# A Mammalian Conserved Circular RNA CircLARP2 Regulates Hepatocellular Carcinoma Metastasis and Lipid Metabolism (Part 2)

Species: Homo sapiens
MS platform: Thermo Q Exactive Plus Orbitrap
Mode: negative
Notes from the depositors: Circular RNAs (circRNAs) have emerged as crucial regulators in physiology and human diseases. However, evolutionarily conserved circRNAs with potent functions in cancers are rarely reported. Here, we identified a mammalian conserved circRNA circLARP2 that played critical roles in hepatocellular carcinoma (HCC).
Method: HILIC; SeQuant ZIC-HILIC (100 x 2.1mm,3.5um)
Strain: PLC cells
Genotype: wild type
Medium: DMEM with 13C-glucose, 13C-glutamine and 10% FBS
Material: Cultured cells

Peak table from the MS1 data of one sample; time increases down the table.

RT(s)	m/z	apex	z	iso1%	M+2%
390	668.841	3.4e5	-	-	-
390	223.841	3.3e5	-	-	-
390	482.837	3.2e5	-	-	-
390	466.873	3.0e5	1	16	-
390	646.857	2.7e5	-	-	-
390	453.926	2.3e5	-	-	-
390	530.865	1.9e5	-	-	-
390	320.871	1.8e5	-	-	-
390	714.845	1.8e5	-	-	-
390	444.891	1.7e5	-	-	-
390	282.883	1.7e5	-	-	-
391	226.962	7.6e5	-	-	-
391	532.866	5.3e5	-	-	-
391	510.882	4.8e5	-	-	-
391	600.854	4.4e5	-	-	-
391	606.856	3.4e5	-	-	-
391	240.929	3.4e5	-	-	-
391	102.933	3.0e5	-	-	-
391	170.944	2.6e5	-	-	-
391	385.939	2.2e5	-	-	-
391	182.900	1.7e5	-	-	-
391	238.932	1.0e6	-	-	-
391	262.911	3.2e5	-	-	-
391	274.885	2.6e5	-	-	-
391	392.865	2.4e5	-	-	-
391	294.950	2.3e5	-	-	-
391	340.940	1.8e5	1	31	-
391	597.305	2.8e5	-	-	-
391	215.921	2.7e5	-	-	-
391	598.853	1.8e5	-	-	-
391	485.348	1.8e5	-	-	-
392	104.954	2.5e5	-	-	-
392	346.862	2.2e5	-	-	-
392	330.899	6.5e5	-	-	-
392	460.853	1.8e5	-	-	-
392	578.870	4.1e5	-	-	-
392	736.829	2.1e5	-	-	-
393	158.892	1.8e5	-	-	-
393	498.913	2.1e5	1	27	-
393	306.919	1.0e6	-	-	-
393	334.906	1.0e6	-	-	-
393	656.885	6.7e5	-	-	-
393	414.849	2.5e5	1	19	-
393	550.825	1.8e5	-	-	-
394	464.878	7.3e5	1	10	-
394	266.919	6.6e5	-	-	-
394	102.957	6.0e5	-	-	-
394	342.872	3.8e5	1	14	-
394	362.938	3.5e5	-	-	-
394	249.964	3.4e5	-	-	-
394	129.976	2.9e5	-	-	-
394	534.861	1.9e5	-	-	-
394	199.931	2.6e5	-	-	-
394	376.903	1.9e5	-	-	-
394	512.298	6.1e5	1	27	-
394	509.288	5.6e5	1	34	26
394	555.377	3.9e5	1	27	-
394	888.561	3.2e5	-	-	-
394	688.342	2.3e5	1	19	-
394	341.306	1.9e5	-	-	-
394	864.561	1.9e5	-	-	-
395	620.355	4.2e5	-	-	-
395	515.308	4.2e5	1	30	24
396	309.262	2.2e5	-	-	-
396	373.236	8.3e5	1	25	21
396	441.223	4.1e5	1	31	22
396	509.211	2.4e5	1	27	-
396	405.174	1.9e5	-	-	-
397	449.219	2.6e5	-	-	-
398	113.989	2.7e5	-	-	-
398	308.916	3.6e5	-	-	-
398	603.214	1.9e5	-	-	-
399	374.906	5.6e5	-	-	-
399	399.251	4.1e5	1	28	26
399	184.916	2.6e5	-	-	-
399	324.877	2.1e5	-	-	-
399	431.190	1.9e5	-	-	-
399	535.226	1.9e5	-	-	-
399	467.239	3.9e5	1	22	22
399	354.333	2.5e5	-	-	-
400	340.285	8.7e5	1	22	-
400	342.292	3.7e5	-	-	-
400	352.326	3.1e5	-	-	-
400	350.319	2.2e5	-	-	-
400	356.339	2.0e5	-	-	-
400	365.252	2.2e5	1	25	-
400	668.277	3.1e5	-	-	-
400	293.248	2.4e5	-	-	-
401	481.371	7.4e5	1	23	-
401	477.358	7.0e5	1	46	-
401	475.351	3.4e5	-	-	-
401	564.240	3.2e5	1	43	-
401	476.355	2.8e5	-	-	-
401	537.319	2.2e5	1	25	-
401	603.300	2.0e5	-	-	-
401	469.331	1.1e6	1	26	15
401	479.364	7.8e5	1	33	-
401	600.289	6.6e5	1	30	-
401	483.378	3.9e5	1	15	27
401	473.344	2.2e5	-	-	-
